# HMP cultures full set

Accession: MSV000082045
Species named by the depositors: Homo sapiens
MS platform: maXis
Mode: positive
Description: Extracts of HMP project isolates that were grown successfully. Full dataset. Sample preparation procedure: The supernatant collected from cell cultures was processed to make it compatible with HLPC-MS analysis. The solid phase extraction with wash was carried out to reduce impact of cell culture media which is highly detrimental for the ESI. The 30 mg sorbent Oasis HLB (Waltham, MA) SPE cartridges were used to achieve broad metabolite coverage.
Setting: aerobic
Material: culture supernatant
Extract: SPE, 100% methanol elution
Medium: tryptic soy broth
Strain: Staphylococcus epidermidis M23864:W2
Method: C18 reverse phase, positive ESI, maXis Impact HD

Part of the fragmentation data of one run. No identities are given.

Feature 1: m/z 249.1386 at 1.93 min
{(86.0897, 0.100) | (88.0313, 0.065) | (127.0814, 1.000) | (133.0544, 0.071) | (138.0726, 0.067) | (155.0773, 0.849) | (213.0861, 0.275) | (222.1481, 0.098) | (239.0906, 0.086) | (240.1696, 0.239)}

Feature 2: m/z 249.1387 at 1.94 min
{(86.0904, 0.211) | (87.0486, 0.214) | (110.0648, 0.161) | (127.0817, 0.971) | (155.0782, 1.000) | (169.1128, 0.219) | (213.0866, 0.745) | (230.1125, 0.221) | (235.0688, 0.161) | (240.1693, 0.310)}

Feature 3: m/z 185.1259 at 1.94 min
{(86.0895, 0.526) | (87.0924, 0.055) | (112.1071, 0.090) | (114.0892, 0.120) | (140.1057, 0.138) | (142.0846, 0.034) | (157.1284, 0.146) | (158.1331, 0.029) | (173.0526, 0.039) | (185.1261, 1.000)}

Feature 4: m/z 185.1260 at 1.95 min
{(86.0896, 0.360) | (110.0596, 0.015) | (112.1038, 0.069) | (114.0855, 0.030) | (128.0568, 0.021) | (128.9552, 0.015) | (140.1042, 0.105) | (141.9803, 0.020) | (157.1292, 0.195) | (185.1261, 1.000)}

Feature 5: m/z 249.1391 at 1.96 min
{(84.0734, 0.155) | (86.0900, 0.181) | (88.0315, 0.133) | (127.0812, 0.862) | (138.0729, 0.078) | (155.0780, 1.000) | (213.0848, 0.337) | (214.0864, 0.084) | (230.1058, 0.104) | (240.1684, 0.182)}

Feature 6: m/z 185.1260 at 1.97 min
{(86.0887, 0.513) | (87.0911, 0.020) | (109.0363, 0.018) | (112.1056, 0.157) | (114.0856, 0.043) | (114.9603, 0.019) | (140.1012, 0.153) | (157.1289, 0.150) | (158.1335, 0.022) | (185.1255, 1.000)}

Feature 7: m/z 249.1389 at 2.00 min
{(84.0737, 0.092) | (86.0900, 0.320) | (88.0311, 0.099) | (116.0251, 0.071) | (127.0812, 0.833) | (155.0777, 1.000) | (156.0806, 0.181) | (183.1470, 0.078) | (213.0849, 0.524) | (240.1689, 0.297)}

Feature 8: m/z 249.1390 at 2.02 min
{(86.0885, 0.203) | (87.0496, 0.243) | (99.0018, 0.159) | (127.0811, 1.000) | (128.0862, 0.114) | (155.0767, 0.946) | (169.1145, 0.116) | (213.0869, 0.509) | (230.1194, 0.123) | (240.1691, 0.261)}

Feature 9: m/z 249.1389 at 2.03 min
{(86.0893, 0.256) | (88.0335, 0.106) | (127.0821, 0.956) | (133.0705, 0.082) | (155.0771, 1.000) | (156.0795, 0.092) | (169.1111, 0.123) | (213.0846, 0.377) | (230.1146, 0.120) | (240.1730, 0.162)}

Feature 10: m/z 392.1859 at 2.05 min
{(84.0735, 0.155) | (86.0892, 0.150) | (120.0753, 0.412) | (169.0948, 0.103) | (173.0881, 0.207) | (217.1300, 0.214) | (244.1292, 0.136) | (245.1139, 1.000) | (320.1611, 0.162) | (392.1838, 0.444)}

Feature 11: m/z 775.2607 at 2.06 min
{(171.0741, 0.123) | (229.1175, 0.125) | (233.0948, 0.134) | (254.1136, 0.180) | (282.1085, 0.149) | (431.1607, 0.122) | (658.1797, 0.222) | (677.2823, 0.360) | (678.2891, 0.130) | (775.2595, 1.000)}

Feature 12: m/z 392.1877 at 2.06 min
{(84.0736, 0.210) | (86.0896, 0.143) | (120.0741, 0.337) | (169.0948, 0.125) | (173.0891, 0.323) | (217.1338, 0.170) | (244.1276, 0.151) | (245.1136, 1.000) | (320.1605, 0.101) | (392.1831, 0.288)}

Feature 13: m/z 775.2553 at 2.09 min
{(171.0717, 0.154) | (233.0917, 0.162) | (254.1116, 0.262) | (264.0950, 0.170) | (282.1057, 0.182) | (431.1577, 0.138) | (658.1762, 0.269) | (677.2817, 0.351) | (678.2787, 0.137) | (775.2556, 1.000)}

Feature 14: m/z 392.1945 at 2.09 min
{(84.0367, 0.080) | (84.0730, 0.344) | (86.0891, 0.281) | (120.0748, 0.354) | (129.0964, 0.164) | (173.0891, 0.132) | (217.1176, 0.274) | (244.1275, 0.151) | (245.1119, 1.000) | (246.1136, 0.169)}

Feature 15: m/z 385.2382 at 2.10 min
{(86.0877, 0.132) | (127.0784, 0.227) | (155.0752, 0.267) | (183.1430, 0.201) | (197.1227, 0.268) | (229.1488, 0.864) | (286.1699, 1.000) | (287.1736, 0.169) | (383.2226, 0.623) | (385.2391, 0.535)}

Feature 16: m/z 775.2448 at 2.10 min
{(104.0453, 0.137) | (188.0688, 0.123) | (233.0895, 0.155) | (254.1088, 0.217) | (264.0922, 0.233) | (282.1024, 0.190) | (431.1525, 0.164) | (658.1650, 0.234) | (677.2712, 0.373) | (775.2454, 1.000)}

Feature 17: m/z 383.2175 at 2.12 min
{(110.0615, 0.248) | (127.0768, 0.231) | (155.0744, 0.269) | (197.1202, 0.130) | (229.1456, 1.000) | (230.1477, 0.117) | (286.1665, 0.756) | (315.1413, 0.139) | (363.1659, 0.153) | (383.2168, 0.839)}

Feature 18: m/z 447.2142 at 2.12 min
{(86.0863, 0.382) | (104.0431, 0.280) | (183.1409, 0.360) | (201.0973, 0.211) | (211.1363, 0.217) | (219.1263, 0.148) | (229.0912, 0.307) | (316.1767, 0.620) | (342.1739, 0.490) | (447.2139, 1.000)}

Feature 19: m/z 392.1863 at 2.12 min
{(84.0355, 0.055) | (84.0706, 0.375) | (86.0850, 0.130) | (120.0719, 0.259) | (129.0927, 0.149) | (173.0836, 0.145) | (215.1325, 0.059) | (217.1145, 0.224) | (244.1210, 0.123) | (245.1055, 1.000)}

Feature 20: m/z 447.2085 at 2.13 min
{(86.0856, 0.312) | (104.0423, 0.231) | (183.1381, 0.198) | (201.0941, 0.214) | (211.1336, 0.198) | (219.1228, 0.120) | (229.0889, 0.329) | (316.1722, 0.652) | (342.1699, 0.452) | (447.2081, 1.000)}

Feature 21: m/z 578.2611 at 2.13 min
{(120.0371, 0.368) | (120.0696, 0.348) | (229.1430, 0.473) | (245.1158, 0.373) | (314.1571, 0.796) | (331.1476, 0.423) | (350.1228, 0.388) | (428.1954, 0.513) | (575.2575, 1.000) | (576.2677, 0.555)}

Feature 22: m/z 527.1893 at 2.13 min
{(126.0441, 0.458) | (168.0546, 0.323) | (183.1005, 0.272) | (201.1118, 1.000) | (229.1064, 0.402) | (266.1375, 0.272) | (299.0864, 0.378) | (330.1511, 0.304) | (429.2159, 0.838) | (527.1888, 0.500)}

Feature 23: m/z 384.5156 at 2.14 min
{(86.0846, 0.242) | (101.0588, 0.266) | (110.0591, 0.681) | (155.0792, 0.333) | (217.1045, 0.375) | (266.1090, 0.377) | (296.1417, 0.316) | (315.1346, 0.500) | (363.1574, 1.000) | (363.6583, 0.287)}

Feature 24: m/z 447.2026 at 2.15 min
{(86.0841, 0.359) | (104.0405, 0.288) | (183.1362, 0.315) | (201.0923, 0.258) | (211.1296, 0.178) | (219.1184, 0.149) | (229.0865, 0.344) | (316.1688, 0.729) | (342.1657, 0.450) | (447.2019, 1.000)}

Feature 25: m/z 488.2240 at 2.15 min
{(86.0844, 0.187) | (120.0686, 0.562) | (147.0640, 0.204) | (216.1084, 0.143) | (217.1183, 0.522) | (244.1143, 0.881) | (245.1133, 0.878) | (341.1629, 0.835) | (342.1635, 0.152) | (488.2240, 1.000)}

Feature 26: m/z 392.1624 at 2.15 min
{(102.0434, 0.049) | (110.0602, 0.053) | (120.0684, 0.314) | (148.0487, 0.055) | (173.0786, 0.096) | (217.1203, 0.151) | (244.1150, 0.068) | (245.0982, 1.000) | (246.1029, 0.113) | (392.1600, 0.334)}

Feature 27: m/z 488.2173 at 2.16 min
{(120.0670, 0.568) | (147.0618, 0.288) | (216.1065, 0.184) | (217.1162, 0.613) | (244.1105, 0.900) | (245.1104, 0.792) | (246.1129, 0.144) | (341.1592, 0.765) | (342.1601, 0.232) | (488.2184, 1.000)}

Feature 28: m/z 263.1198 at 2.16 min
{(86.0840, 0.040) | (103.0403, 0.050) | (116.0570, 0.597) | (117.0599, 0.046) | (120.0667, 1.000) | (121.0699, 0.042) | (263.1191, 0.171)}

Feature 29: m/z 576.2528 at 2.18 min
{(110.0559, 0.440) | (120.0656, 0.433) | (217.1022, 0.439) | (245.1065, 0.418) | (266.1014, 0.343) | (314.1446, 1.000) | (331.1341, 0.435) | (419.6842, 0.314) | (428.1783, 0.499) | (576.2465, 0.756)}

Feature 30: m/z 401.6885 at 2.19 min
{(84.0652, 0.438) | (129.0853, 0.208) | (130.0323, 0.140) | (136.0577, 0.201) | (147.0583, 0.312) | (227.0789, 0.172) | (244.1048, 1.000) | (245.1063, 0.104) | (299.1786, 0.264) | (396.2238, 0.123)}

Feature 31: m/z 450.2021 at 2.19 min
{(86.0804, 0.189) | (215.1176, 0.126) | (230.1149, 0.379) | (253.0935, 0.250) | (366.1679, 1.000) | (367.1698, 0.146) | (378.1653, 0.474) | (396.1740, 0.495) | (414.1842, 0.156) | (432.1938, 0.292)}

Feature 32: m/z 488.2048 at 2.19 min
{(86.0806, 0.141) | (120.0640, 0.386) | (147.0582, 0.202) | (216.0996, 0.148) | (217.1103, 0.597) | (244.1039, 0.865) | (245.1037, 0.813) | (341.1495, 0.807) | (342.1508, 0.178) | (488.2043, 1.000)}

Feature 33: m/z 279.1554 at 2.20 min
{(84.0283, 0.053) | (84.0638, 0.210) | (86.0799, 0.209) | (116.0524, 1.000) | (117.0555, 0.061) | (129.0831, 0.373) | (208.1346, 0.054) | (212.1142, 0.053) | (230.1228, 0.266) | (256.1360, 0.073)}

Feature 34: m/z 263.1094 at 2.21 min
{(84.0649, 0.041) | (116.0520, 0.822) | (120.0623, 1.000) | (121.0665, 0.105) | (263.1101, 0.298)}

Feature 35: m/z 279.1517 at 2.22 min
{(84.0624, 0.257) | (86.0787, 0.331) | (116.0510, 1.000) | (117.0557, 0.062) | (120.0619, 0.061) | (129.0812, 0.715) | (185.1428, 0.062) | (197.1383, 0.065) | (230.1202, 0.326) | (256.1329, 0.117)}

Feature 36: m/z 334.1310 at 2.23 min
{(86.0775, 0.054) | (120.0593, 0.091) | (129.0799, 0.043) | (141.0784, 0.322) | (166.0603, 0.051) | (169.0711, 0.409) | (170.0742, 0.040) | (263.1018, 1.000) | (264.1051, 0.163) | (334.1302, 0.259)}

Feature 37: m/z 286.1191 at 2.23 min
{(84.0265, 0.337) | (86.0772, 0.394) | (88.0193, 0.223) | (120.0600, 0.227) | (129.0426, 0.202) | (133.0398, 0.186) | (197.0976, 0.232) | (213.0565, 0.527) | (215.1082, 1.000) | (243.1008, 0.811)}

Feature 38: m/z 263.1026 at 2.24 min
{(84.0614, 0.054) | (86.0772, 0.054) | (103.0338, 0.097) | (110.0502, 0.092) | (116.0493, 0.858) | (117.0478, 0.037) | (120.0589, 1.000) | (121.0641, 0.085) | (135.0686, 0.157) | (263.1031, 0.399)}

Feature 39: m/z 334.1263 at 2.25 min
{(86.0762, 0.140) | (120.0571, 0.115) | (141.0772, 0.308) | (166.0583, 0.080) | (169.0680, 0.386) | (187.1124, 0.093) | (219.0993, 0.109) | (263.0988, 1.000) | (264.1018, 0.107) | (334.1255, 0.227)}

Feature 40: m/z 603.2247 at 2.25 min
{(130.0260, 0.070) | (136.0509, 0.118) | (147.0505, 0.188) | (169.1047, 0.098) | (197.0970, 0.096) | (233.0916, 0.082) | (244.0915, 0.698) | (245.0948, 0.075) | (407.1330, 0.107) | (603.2244, 1.000)}

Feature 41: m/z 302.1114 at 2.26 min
{(84.0236, 0.610) | (130.0241, 0.753) | (136.0495, 1.000) | (147.0489, 0.317) | (169.1033, 0.492) | (197.0941, 0.943) | (227.0640, 0.436) | (233.0898, 0.434) | (244.0889, 0.776) | (261.0789, 0.356)}

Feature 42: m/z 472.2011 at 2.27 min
{(86.0750, 0.390) | (155.0525, 0.432) | (169.1032, 0.544) | (183.1166, 0.342) | (302.1215, 0.851) | (339.1835, 0.600) | (357.1548, 0.524) | (367.1745, 0.365) | (470.2221, 1.000) | (472.2019, 0.531)}

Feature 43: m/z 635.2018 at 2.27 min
{(136.0489, 1.000) | (181.0653, 0.489) | (209.0585, 0.112) | (215.1025, 0.657) | (292.0811, 0.356) | (326.1184, 0.141) | (344.1268, 0.301) | (421.1040, 0.643) | (422.1082, 0.157) | (635.2011, 0.300)}

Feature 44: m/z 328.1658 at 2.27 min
{(169.1007, 0.083) | (197.0917, 0.137) | (229.1132, 1.000) | (230.1158, 0.115) | (328.1656, 0.232)}

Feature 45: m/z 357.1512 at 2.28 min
{(84.0221, 0.664) | (84.0583, 0.513) | (86.0744, 1.000) | (102.0315, 0.267) | (115.0613, 0.265) | (129.0749, 0.989) | (130.0221, 0.283) | (148.0307, 0.812) | (226.0773, 0.719) | (339.1444, 0.287)}

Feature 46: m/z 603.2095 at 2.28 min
{(136.0478, 0.088) | (147.0458, 0.145) | (169.1002, 0.087) | (197.0917, 0.096) | (233.0864, 0.051) | (244.0855, 0.583) | (245.0868, 0.067) | (407.1217, 0.084) | (504.1584, 0.052) | (603.2089, 1.000)}

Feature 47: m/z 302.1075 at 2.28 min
{(84.0220, 0.531) | (84.0594, 0.243) | (86.0747, 0.495) | (130.0232, 0.618) | (136.0464, 0.530) | (147.0455, 0.221) | (169.1008, 0.203) | (197.0922, 1.000) | (227.0616, 0.478) | (244.0855, 0.672)}

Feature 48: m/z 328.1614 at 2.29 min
{(169.0989, 0.094) | (197.0890, 0.136) | (229.1102, 1.000) | (230.1127, 0.115) | (328.1617, 0.254)}

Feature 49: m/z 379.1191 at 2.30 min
{(86.0732, 0.504) | (87.0320, 0.245) | (102.0299, 0.236) | (120.0384, 0.370) | (157.0639, 1.000) | (185.0550, 0.602) | (199.0675, 0.304) | (217.0411, 0.167) | (227.0587, 0.317) | (327.1009, 0.260)}

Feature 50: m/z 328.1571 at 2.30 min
{(169.0963, 0.166) | (195.0708, 0.049) | (197.0866, 0.203) | (229.1071, 1.000) | (230.1096, 0.103) | (328.1572, 0.274)}

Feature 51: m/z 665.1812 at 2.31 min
{(136.0439, 0.186) | (201.0807, 0.161) | (203.0597, 1.000) | (204.0620, 0.089) | (229.0708, 0.411) | (300.0949, 0.351) | (366.0927, 0.090) | (435.1371, 0.271) | (463.1266, 0.311) | (665.1815, 0.227)}

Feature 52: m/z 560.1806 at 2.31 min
{(86.0712, 0.101) | (140.0387, 0.051) | (203.0598, 0.202) | (217.0729, 1.000) | (218.0748, 0.085) | (231.0494, 0.304) | (330.1360, 0.081) | (344.1133, 0.116) | (560.1759, 0.053)}

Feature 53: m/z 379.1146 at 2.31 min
{(86.0721, 0.550) | (102.0283, 0.262) | (120.0361, 0.400) | (157.0614, 1.000) | (185.0523, 0.490) | (199.0643, 0.179) | (217.0345, 0.152) | (227.0562, 0.341) | (327.0963, 0.203) | (340.1171, 0.141)}

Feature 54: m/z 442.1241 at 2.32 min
{(84.0191, 0.679) | (86.0707, 0.775) | (102.0270, 0.418) | (110.0415, 0.703) | (116.0402, 0.731) | (129.0701, 0.412) | (203.0567, 1.000) | (217.0340, 0.450) | (231.0480, 0.307) | (245.0233, 0.522)}

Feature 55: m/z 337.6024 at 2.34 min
{(130.0149, 0.164) | (136.0400, 0.137) | (143.0813, 0.747) | (147.0388, 0.224) | (171.0711, 0.185) | (227.0491, 0.090) | (233.0737, 0.229) | (244.0719, 1.000) | (245.0764, 0.117) | (261.0633, 0.145)}

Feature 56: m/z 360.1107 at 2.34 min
{(116.0385, 0.312) | (120.0482, 0.266) | (217.0825, 1.000) | (218.0849, 0.126) | (245.0715, 0.684) | (246.0749, 0.095) | (247.0531, 0.136) | (263.0782, 0.321) | (264.0814, 0.056) | (360.1093, 0.230)}

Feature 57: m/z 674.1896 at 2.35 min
{(130.0135, 0.057) | (143.0791, 0.054) | (147.0368, 0.173) | (233.0708, 0.137) | (244.0694, 1.000) | (245.0712, 0.114) | (261.0590, 0.076) | (504.1248, 0.746) | (505.1270, 0.211) | (674.1880, 0.210)}

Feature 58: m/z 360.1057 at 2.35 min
{(116.0371, 0.361) | (120.0464, 0.323) | (158.0757, 0.054) | (217.0795, 1.000) | (218.0817, 0.126) | (245.0679, 0.630) | (246.0718, 0.090) | (247.0520, 0.104) | (263.0743, 0.329) | (360.1058, 0.208)}

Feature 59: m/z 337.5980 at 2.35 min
{(84.0175, 0.116) | (130.0130, 0.153) | (136.0383, 0.153) | (143.0791, 0.694) | (147.0374, 0.244) | (171.0692, 0.197) | (227.0477, 0.182) | (233.0704, 0.229) | (244.0688, 1.000) | (261.0592, 0.123)}

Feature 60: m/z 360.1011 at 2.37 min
{(104.0207, 0.154) | (116.0358, 0.312) | (120.0449, 0.243) | (217.0764, 1.000) | (218.0787, 0.127) | (229.0954, 0.877) | (245.0656, 0.661) | (246.0677, 0.096) | (263.0718, 0.260) | (360.1025, 0.414)}
